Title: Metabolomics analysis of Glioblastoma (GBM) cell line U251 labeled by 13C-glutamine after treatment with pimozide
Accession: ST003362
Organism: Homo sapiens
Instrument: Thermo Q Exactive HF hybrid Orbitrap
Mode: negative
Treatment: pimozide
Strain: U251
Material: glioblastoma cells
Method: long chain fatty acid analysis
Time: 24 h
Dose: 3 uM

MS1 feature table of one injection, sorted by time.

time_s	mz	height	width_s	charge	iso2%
912	293.176	1.4e5	9	-	-
912	307.264	1.4e5	3	-	-
912	419.032	8.9e4	1	-	-
912	543.281	1.5e5	1	-	-
912	700.459	1.1e5	3	-	-
912	457.211	9.9e4	8	-	-
913	480.354	2.4e5	3	1	-
913	337.276	1.2e5	3	-	-
913	479.385	2.1e5	3	-	-
913	269.005	9.9e4	29	-	-
913	317.124	8.9e4	1	-	-
913	613.397	4.2e5	3	1	-
913	257.104	9.1e4	14	-	-
913	247.001	1.1e5	83	-	-
913	261.223	4.1e5	11	1	-
913	223.020	9.9e4	31	-	-
914	460.365	6.0e5	3	1	-
914	722.372	1.5e5	3	1	-
914	732.441	9.5e4	3	-	-
915	353.307	1.1e5	5	1	-
916	393.278	4.6e5	3	1	32
916	400.307	4.4e5	3	1	-
916	499.364	3.0e5	3	1	-
916	705.522	4.0e5	4	1	-
917	387.313	9.7e4	3	1	-
917	689.575	4.0e5	3	1	15
917	692.509	3.2e5	4	1	-
917	613.521	1.4e5	3	-	-
917	334.275	1.7e5	3	-	-
917	378.274	9.2e4	3	-	-
918	377.270	3.9e5	3	-	-
918	431.191	2.3e5	3	1	-
918	739.590	1.5e5	2	1	14
918	685.521	1.2e5	2	1	-
918	399.252	5.7e5	3	1	7
918	413.268	3.9e5	3	1	-
918	663.537	3.1e5	2	1	15
918	443.296	1.5e5	3	1	35
918	428.317	1.6e5	3	-	-
918	450.323	1.6e5	3	1	-
918	293.249	4.4e5	3	1	-
918	289.011	1.1e5	60	-	-
919	315.255	2.5e5	4	1	-
920	466.354	9.1e4	3	-	-
920	764.510	9.0e4	3	-	-
920	678.402	1.1e5	6	-	-
921	613.398	5.0e5	3	1	10
921	499.365	3.8e5	3	1	7
922	543.259	2.0e5	3	1	16
922	381.174	2.2e5	3	1	-
922	676.459	1.9e5	3	1	12
922	690.475	9.3e4	3	1	-
922	610.447	3.7e5	3	1	-
922	299.260	3.7e5	3	1	-
922	624.463	2.0e5	3	-	-
923	363.252	2.6e5	4	-	-
923	461.349	5.1e5	3	1	-
923	475.365	3.4e5	3	1	-
923	451.320	2.0e5	2	-	-
923	353.307	9.1e4	3	-	-
923	349.237	3.0e5	4	-	-
923	478.340	1.4e5	2	1	-
923	442.300	1.4e5	4	-	-
923	351.253	1.6e5	3	1	-
923	571.293	1.3e5	4	1	-
924	418.333	4.3e5	3	1	8
924	333.271	3.5e5	3	1	-
924	431.191	2.6e5	3	-	-
924	196.026	1.5e5	13	-	-
924	424.380	1.3e5	3	1	-
924	421.264	3.0e5	5	-	-
924	399.253	2.3e5	3	1	13
924	337.237	2.1e5	3	1	-
924	429.323	2.0e5	4	1	12
924	413.268	1.8e5	3	1	12
924	443.341	2.0e5	4	1	-
924	394.334	1.9e5	3	1	-
924	497.281	9.4e4	3	-	-
924	464.337	1.6e5	2	1	-
924	441.338	3.6e5	3	1	-
925	496.274	2.0e5	3	-	-
925	365.237	4.3e5	4	1	-
925	380.318	1.1e5	3	-	-
926	276.992	1.5e5	60	-	-
926	283.265	5.8e5	8	-	-
926	500.368	2.5e5	3	1	-
926	284.269	1.2e5	8	-	-
926	327.290	1.1e5	3	-	-
927	392.272	1.2e5	5	-	-
927	387.312	9.3e4	3	1	-
928	391.268	4.2e5	5	-	-
928	684.307	2.0e5	3	1	-
928	725.325	1.6e5	3	-	-
928	671.269	4.1e5	4	-	-
929	754.233	3.6e5	5	-	-
929	520.377	1.9e5	4	1	-
929	673.268	1.7e5	4	1	-
929	672.272	1.5e5	4	-	-
929	698.287	6.9e5	5	1	11
929	353.307	1.6e5	3	-	-
929	337.236	3.1e5	3	1	-
929	351.252	2.8e5	3	1	-
929	755.233	1.3e5	5	-	-
930	624.207	9.6e4	3	1	-
930	539.504	1.5e5	3	1	-
930	608.431	1.1e5	3	-	-
930	641.428	1.5e5	3	-	-
930	315.254	5.9e5	3	1	-
930	327.254	3.6e5	4	1	-
930	786.532	1.2e5	44	-	-
930	369.174	1.2e5	2	1	11
930	760.516	8.8e4	43	-	-
933	405.266	1.5e5	3	1	-
934	353.270	3.9e5	3	1	-
934	375.252	2.0e5	3	1	-
934	527.326	1.4e5	6	1	-
934	389.268	1.3e5	3	1	-
934	650.480	9.1e4	4	1	-
934	636.463	2.0e5	4	-	-
934	497.325	8.7e4	4	1	-
935	443.338	3.6e5	3	1	10
936	627.413	1.4e5	4	-	-
936	789.454	1.0e5	3	1	27
936	766.527	9.7e4	5	-	-
937	690.474	5.3e5	3	1	10
939	400.343	9.4e4	3	1	-
939	310.274	9.0e4	3	-	-
939	353.270	3.8e5	3	1	-
939	375.252	2.4e5	3	-	-
939	410.364	1.0e5	3	1	-
939	389.268	1.6e5	3	1	16
939	615.537	9.9e4	2	1	16
940	415.322	3.7e5	3	1	-
940	357.280	1.2e5	3	1	-
941	355.286	4.7e5	3	1	-
942	627.413	1.2e5	4	1	-
942	479.375	1.4e5	3	1	-
943	325.275	3.8e5	4	1	-
943	790.526	1.2e5	4	-	-
943	485.348	1.2e5	3	-	-
944	541.270	1.3e5	7	1	-
945	353.307	3.6e5	3	1	9
945	525.380	1.2e5	4	-	-
945	397.333	2.0e5	3	1	-
946	664.457	1.5e5	3	1	11
947	427.235	3.5e5	3	1	9
947	441.250	1.8e5	3	1	10
948	714.473	9.1e4	3	1	-
949	438.396	1.9e5	3	1	-
949	341.270	1.6e5	4	1	-
949	425.268	1.1e5	3	-	-
950	697.433	8.8e4	3	1	-
950	403.263	1.1e5	3	1	-
950	353.270	1.3e5	4	1	-
950	479.338	1.2e5	3	1	15
950	375.252	1.2e5	3	1	-
952	705.522	6.7e5	3	1	13
952	479.375	2.4e5	5	1	8
952	719.537	3.1e5	3	-	-
953	720.540	1.3e5	3	-	-
953	525.380	1.0e5	6	-	-
953	763.565	3.6e5	3	1	13
953	777.580	1.7e5	3	1	17
954	395.354	9.0e4	5	1	-
955	641.429	1.3e5	4	1	-
956	426.359	8.9e4	3	1	-
956	455.339	8.8e4	6	1	-
956	369.302	8.9e4	3	1	-
957	424.380	1.6e5	3	1	-
958	792.542	3.8e5	4	-	-
958	375.266	2.4e5	3	1	-
958	793.545	1.8e5	4	-	-
959	196.026	1.5e5	4	-	-
959	403.344	4.5e5	3	1	4
959	389.328	2.9e5	3	-	-
960	717.522	2.7e5	3	-	-
960	763.567	1.0e5	3	1	-
960	297.280	6.9e5	4	1	-
960	355.286	2.1e5	3	1	-
960	718.526	1.2e5	3	-	-
960	731.538	1.3e5	3	-	-
961	345.280	2.8e5	3	1	7
961	790.527	1.0e5	5	-	-
962	409.264	1.1e5	7	-	-
964	463.344	1.4e5	3	1	-
964	477.359	1.0e5	3	1	-
966	719.537	9.6e4	3	1	-
966	455.339	1.1e5	3	1	-
966	310.276	3.6e5	3	1	-
966	780.543	1.4e5	3	-	-
966	766.527	2.9e5	3	1	15
966	383.296	1.4e5	3	1	-
967	401.268	5.7e5	3	1	8
967	416.287	1.1e5	3	-	-
968	667.568	5.9e5	2	1	19
968	689.551	1.3e5	2	1	12
968	337.293	2.0e5	3	1	26
968	735.534	1.4e5	3	1	-
968	187.098	1.0e5	4	-	-
968	415.283	4.2e5	3	-	-
968	493.400	9.7e4	3	-	-
969	675.597	1.5e5	2	1	21
969	433.207	2.9e5	3	1	-
969	369.258	2.1e5	2	1	27
969	639.535	1.9e5	2	1	-
969	384.313	1.2e5	2	-	-
970	402.331	2.9e5	3	-	-
970	467.229	3.1e5	2	1	-
970	345.155	1.2e5	7	-	-
970	331.140	9.3e4	2	-	-
970	441.232	2.8e5	2	1	-
970	287.113	8.7e4	4	-	-
970	504.407	1.3e5	2	-	-
970	711.632	1.1e5	2	1	-
970	545.384	9.8e4	2	-	-
970	212.658	1.0e5	1	-	-
970	283.005	9.3e4	1	-	-
970	389.270	1.0e5	3	-	-
970	252.994	9.3e4	2	-	-
971	391.254	3.8e5	3	-	-
971	439.379	8.7e4	3	-	-
971	293.176	1.6e5	6	-	-
971	299.015	1.1e5	3	-	-
971	309.171	1.1e5	2	-	-
971	315.145	1.0e5	2	-	-
971	419.237	9.6e4	3	-	-
971	319.241	6.1e5	3	1	-
971	381.196	4.9e5	3	1	-
971	325.185	2.1e5	3	-	-
971	353.197	1.5e5	3	-	-
971	273.098	1.2e5	4	-	-
971	231.088	1.1e5	3	-	-
971	341.270	1.0e5	1	-	-
971	343.139	9.0e4	2	-	-
971	326.271	6.1e5	4	1	-
971	430.334	2.6e5	2	1	-
971	447.271	1.8e5	4	-	-
971	671.521	1.7e5	4	-	-
971	245.103	1.6e5	5	-	-
971	267.009	1.4e5	5	-	-
971	287.278	1.3e5	3	-	-
971	265.148	1.0e5	3	-	-
971	255.088	1.0e5	7	-	-
971	359.172	1.0e5	4	-	-
971	243.088	9.0e4	3	-	-
971	433.255	2.1e5	5	-	-
971	657.507	1.2e5	4	-	-
971	216.854	1.1e5	1	-	-
971	652.463	1.1e5	2	1	-
971	202.997	1.0e5	4	-	-
971	392.256	1.0e5	2	-	-
971	249.019	9.5e4	1	-	-
971	641.574	1.1e5	3	-	-
971	349.013	9.7e4	3	-	-
971	387.202	9.5e4	4	-	-
971	343.287	2.1e5	4	-	-
971	511.448	1.2e5	1	-	-
972	650.460	5.7e5	3	1	-
972	311.168	1.5e5	2	-	-
972	386.193	1.1e5	3	-	-
972	257.103	1.1e5	8	-	-
972	339.201	1.0e5	2	-	-
972	418.299	3.3e5	4	1	-
972	186.114	2.8e5	5	-	-
972	321.238	1.8e5	3	-	-
972	683.479	1.3e5	4	-	-
972	235.003	1.3e5	5	-	-
972	352.256	3.8e5	5	-	-
972	321.281	5.9e5	3	1	-
972	402.165	2.1e5	4	-	-
972	273.134	1.1e5	4	-	-
972	427.197	9.0e4	3	-	-
972	445.209	9.6e4	4	-	-
972	437.258	9.4e4	2	-	-
972	459.226	1.1e5	7	-	-
972	351.009	8.9e4	81	-	-
973	305.024	1.4e5	98	-	-
973	403.165	9.7e4	2	-	-
973	404.163	9.5e4	2	-	-
973	349.274	1.1e5	2	-	-
973	411.224	9.7e4	2	-	-
973	368.243	1.0e5	2	-	-
973	379.322	9.8e4	3	-	-
973	731.536	8.9e4	2	-	-
973	656.447	1.7e5	3	-	-
973	295.264	9.8e4	2	-	-
974	655.444	4.3e5	3	-	-
974	369.302	6.2e5	3	1	-
974	360.291	1.3e5	3	1	-
974	451.380	1.1e5	4	-	-
974	452.412	5.9e5	3	1	6
975	494.422	9.6e4	3	1	-
975	678.477	8.7e4	4	1	-
975	719.537	1.4e5	3	1	24
975	786.533	1.0e5	14	-	-
976	438.396	4.8e5	3	1	5
976	666.473	3.1e5	3	1	9
976	481.332	5.3e5	3	1	7
976	680.489	1.4e5	3	1	-
977	341.270	6.3e5	3	1	-
978	383.354	2.0e5	3	1	-
981	694.469	3.1e5	6	1	25
981	411.348	1.5e5	3	1	-
981	708.485	1.5e5	6	1	25
982	652.457	1.8e5	3	1	9
982	766.527	1.2e5	3	-	-
983	754.527	1.1e5	4	1	14
986	359.296	5.6e5	5	1	10
986	761.549	4.3e5	3	1	-
986	775.564	2.1e5	3	1	15
987	391.283	1.8e5	4	-	-
987	619.569	4.5e5	3	1	14
987	791.466	1.5e5	5	-	-
987	352.286	1.0e5	3	-	-
987	313.293	9.0e4	3	1	-
988	377.268	2.2e5	4	-	-
988	443.353	2.0e5	4	-	-
988	519.406	9.1e4	3	-	-
988	312.289	1.2e5	3	-	-
988	709.506	8.7e4	5	1	-
988	716.537	2.4e5	4	1	-
988	505.390	1.3e5	4	-	-
989	369.301	1.4e5	4	1	-
989	787.526	1.4e5	7	-	-
989	788.544	8.9e4	31	-	-
990	792.543	1.9e5	4	1	-
990	678.474	3.2e5	4	1	10
990	349.242	3.5e5	7	-	-
990	692.492	1.6e5	5	1	-
993	691.443	1.3e5	3	-	-
993	525.463	1.1e5	3	1	-
993	313.079	3.7e5	3	1	17
993	581.141	2.7e5	3	1	-
993	223.030	1.9e5	3	-	-
993	240.060	1.5e5	3	-	-
993	583.140	9.7e4	3	1	-
993	241.057	8.8e4	2	-	-
995	347.296	1.3e5	3	1	-
997	452.411	4.8e5	3	1	6
997	527.396	2.1e5	3	1	-
1000	739.445	2.7e5	3	1	-
1001	297.280	6.0e5	3	1	-
1001	720.484	5.0e5	4	1	35
1001	734.499	2.2e5	4	1	37
1001	724.498	9.7e4	4	1	51
1001	466.427	4.2e5	3	1	5
1002	744.483	1.8e5	4	1	33
1002	758.501	1.1e5	5	1	-
1003	481.333	2.7e5	4	1	-
1003	327.291	1.6e5	3	-	-
1004	794.559	5.6e5	3	1	15
1004	721.553	4.8e5	4	1	13
1004	735.573	2.2e5	4	1	-
1006	742.554	2.1e5	4	1	9
1006	444.316	1.4e5	7	1	-
1007	336.299	5.7e5	3	-	-
1008	453.395	1.4e5	3	1	-
1008	337.303	1.3e5	3	1	-
1008	381.302	1.3e5	3	1	-
1009	397.333	1.4e5	3	-	-
1009	343.286	1.1e5	3	1	-
1009	680.490	1.0e5	7	1	-
1011	457.354	1.2e5	3	1	12
1012	720.484	1.7e5	7	1	-
1013	381.302	1.1e5	3	-	-
1015	794.559	3.6e5	3	1	15
1015	539.479	1.0e5	3	1	-
1016	311.296	2.7e5	3	1	-
1018	381.338	8.8e4	4	1	-
1018	748.507	1.9e5	3	1	-
1018	746.497	4.4e5	3	1	-
1018	761.518	1.0e5	4	-	-
1019	750.514	1.0e5	3	1	57
1019	760.514	2.2e5	4	-	-
1019	762.522	9.0e4	4	1	-
1019	369.302	2.4e5	3	-	-
1019	397.333	8.8e4	3	1	-
1020	724.516	1.3e5	3	1	18
1021	415.286	1.3e5	3	1	-
1021	459.327	2.8e5	2	1	6
1023	323.296	4.1e5	3	1	-
1024	782.538	1.0e5	3	1	-
1025	732.523	9.2e4	3	-	-
1025	706.506	9.7e4	4	1	-
1025	423.385	3.9e5	3	1	6
1028	423.279	1.3e5	7	1	-
1028	745.553	6.1e5	3	1	-
1028	759.571	2.7e5	3	1	12
1028	397.333	1.2e5	3	1	-
1029	748.508	1.2e5	16	1	-
1029	454.391	1.1e5	3	-	-
1030	794.558	2.7e5	3	1	-
1031	196.026	1.9e5	3	-	-
1031	758.552	2.0e5	3	-	-
1031	772.571	1.4e5	2	1	11
1032	459.327	1.0e5	3	-	-
1032	383.317	1.4e5	3	1	-
1033	422.365	4.4e5	3	1	5
1033	770.500	1.7e5	12	1	-
1033	747.568	1.7e5	3	1	-
